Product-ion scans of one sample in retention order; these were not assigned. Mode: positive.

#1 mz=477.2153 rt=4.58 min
159.0791   3
193.0422   3
205.0421   2
213.1641   4
215.1431   12
223.0521   16
243.1754   4
271.2058   21
279.1147   31
305.0347   17
335.1782   63
361.0979   45
417.1599   100
477.2167   11

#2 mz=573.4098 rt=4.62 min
59.0626   14
161.1310   1
191.1781   2
279.2172   2
573.4141   100

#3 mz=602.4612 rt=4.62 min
88.1140   26
147.1098   1
321.2332   1
322.2417   5
567.3959   5
585.4211   1
602.4685   100

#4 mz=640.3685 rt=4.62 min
280.1182   2
336.1820   3
337.1840   3
454.1249   4
455.1299   4
509.1826   2
510.1903   12
511.1924   20
566.2526   5
567.2551   22
622.3128   4
623.3169   100

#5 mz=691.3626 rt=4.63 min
71.0623   12
184.0751   2
301.1404   4
413.2670   12
661.3892   2
691.3604   100

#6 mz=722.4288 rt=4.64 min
101.1085   2
102.1290   32
509.1855   5
565.2505   4
621.3113   83
722.4266   100

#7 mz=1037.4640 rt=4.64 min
335.1857   3
399.2463   3
413.2664   5
417.1584   15
509.1884   7
565.2300   7
565.2589   8
621.3077   100
622.3240   3
643.2991   3
646.2922   3
646.3114   3
1037.4720   60

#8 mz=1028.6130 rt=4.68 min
391.2841   2
509.1836   4
565.2471   7
621.3091   100
638.3356   42
1028.6140   17

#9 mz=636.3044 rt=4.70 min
219.1700   6
335.1754   31
337.1755   12
453.1235   9
565.2371   5
565.2612   8
589.2650   5
619.2895   32
619.3340   16
621.3110   100

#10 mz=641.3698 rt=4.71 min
455.1282   3
456.1290   3
510.1890   2
511.1902   9
512.1932   16
567.2541   5
568.2554   16
623.3126   5
624.3177   100

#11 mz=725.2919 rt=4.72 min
102.1281   3
622.3103   3
623.3101   5
624.3229   11
643.2900   100
684.2337   10
725.2917   57

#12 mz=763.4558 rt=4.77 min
142.1353   5
143.1172   25
143.1547   100
184.0721   7
621.2892   3
621.3168   5
643.2803   4
643.2958   16
703.2942   34
703.3600   3
703.4282   9
721.3125   2
722.2409   5
722.2734   4
763.4592   98

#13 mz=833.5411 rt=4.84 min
163.1109   1
219.1745   21
324.1199   2
380.1823   4
413.2686   1
414.2665   2
415.2689   1
442.3004   2
443.3107   1
486.2270   2
542.2882   9
598.3472   12
648.3397   2
704.3691   1
704.3965   3
760.4521   15
815.5162   1
816.5148   50
833.5453   100

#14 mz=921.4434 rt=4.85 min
301.1407   40
643.2897   90
921.4415   100

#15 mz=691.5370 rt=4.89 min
184.0731   9
301.1416   29
413.2656   100
691.5402   37

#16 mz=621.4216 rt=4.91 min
117.0101   3
215.1411   3
223.0524   12
271.2029   8
279.1141   12
321.0286   6
335.1766   10
363.1714   3
377.0900   10
397.0584   4
433.1554   6
453.1232   22
509.1841   83
535.2359   8
565.2466   100
591.3033   7
621.4238   8

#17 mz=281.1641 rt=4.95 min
65.0398   2
121.0288   5
122.0321   4
123.0317   3
149.0222   51
150.0263   81
151.0277   100
205.0889   4
206.0892   9
207.0909   18
281.1656   20

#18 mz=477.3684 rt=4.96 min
59.0622   34
88.1094   1
177.1156   1
271.2050   2
279.1076   3
335.1714   5
361.0955   7
417.1668   2
417.2879   2
417.3096   1
445.3780   2
459.3849   2
477.3705   100

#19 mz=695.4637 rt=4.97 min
71.0593   3
74.0979   4
407.2577   5
417.3600   3
580.5360   100
635.2045   6
695.4664   20

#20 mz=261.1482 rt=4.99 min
98.9772   100
99.9783   32
140.0012   52
159.0036   5
159.0356   5
160.0017   43
160.0358   43
178.0423   17
201.0563   24
220.0540   10
244.1965   20
261.1443   21

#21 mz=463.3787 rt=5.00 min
73.0492   1
137.0602   1
139.0718   1
179.0796   4
256.9880   3
341.0182   7
421.3578   8
445.3648   18
445.3918   6
446.3232   4
463.3731   100

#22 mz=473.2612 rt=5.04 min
59.0619   10
88.1096   1
88.1151   2
301.1388   7
305.0901   2
361.0947   3
413.2658   22
417.1459   4
417.1637   25
438.4135   4
456.4210   4
473.2636   100

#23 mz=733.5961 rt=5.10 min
184.0728   23
675.5429   100
733.5975   23

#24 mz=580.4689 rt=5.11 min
104.1050   3
133.0677   3
149.1318   2
184.0728   2
261.2207   1
261.2353   1
263.2604   1
270.2778   2
301.1403   36
302.1449   33
419.3958   1
429.2970   1
429.3152   2
443.3910   2
522.3577   2
527.4637   3
527.4891   6
545.4913   20
563.4999   8
563.5342   1
580.4717   100

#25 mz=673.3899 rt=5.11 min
59.0607   6
184.0712   100
656.4595   21
673.3837   74

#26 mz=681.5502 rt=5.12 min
59.0620   1
335.1673   1
468.4792   1
474.4613   2
498.4901   10
509.1769   3
565.2441   1
565.2694   1
621.3132   13
622.3220   1
622.4796   24
664.4475   1
681.5521   100

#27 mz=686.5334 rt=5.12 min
113.1334   3
149.0234   30
167.0351   5
184.0727   36
205.0810   5
279.1609   28
391.2865   77
408.3160   6
492.4776   6
514.4395   3
514.4618   20
638.4427   43
639.4531   3
645.3118   5
651.4545   2
675.5429   100
675.6067   2
676.5450   12
686.5247   51

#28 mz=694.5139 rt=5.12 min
236.2450   1
253.2505   1
346.0212   1
390.1746   1
407.2521   1
415.2637   1
416.2780   1
448.7867   2
474.4389   1
474.4610   3
474.4847   1
475.4696   1
492.4782   8
579.5330   39
654.4003   1
654.4210   1
664.9706   3
664.9988   2
665.4628   1
677.4871   1
694.5176   100

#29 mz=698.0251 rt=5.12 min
146.9811   3
492.4699   2
493.4839   2
514.4585   58
515.4622   51
638.4513   77
639.4552   100
698.0217   8

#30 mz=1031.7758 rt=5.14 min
623.3047   2
623.3312   2
638.4207   1
675.5199   3
694.5126   3
694.5319   2
694.9999   2
697.5230   14
697.5699   2
698.5248   8
698.5673   1
699.5357   2
786.0582   2
837.5076   5
909.4960   1
1028.4655   4
1028.5106   3
1031.7834   100

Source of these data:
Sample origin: Homo sapiens
Study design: Plasma from patients in an intensive weight management clinic was profiled by untargeted metabolomics. Patients differed in glycemic status (normoglycemic, pre-diabetic, diabetic) and in the presence of neuropathy. The design supports comparing these groups.
Clinical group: Pre-diabetic
Neuropathy: no neuropathy
Material: plasma
Method: reversed-phase LC-MS QTOF positive mode
Study: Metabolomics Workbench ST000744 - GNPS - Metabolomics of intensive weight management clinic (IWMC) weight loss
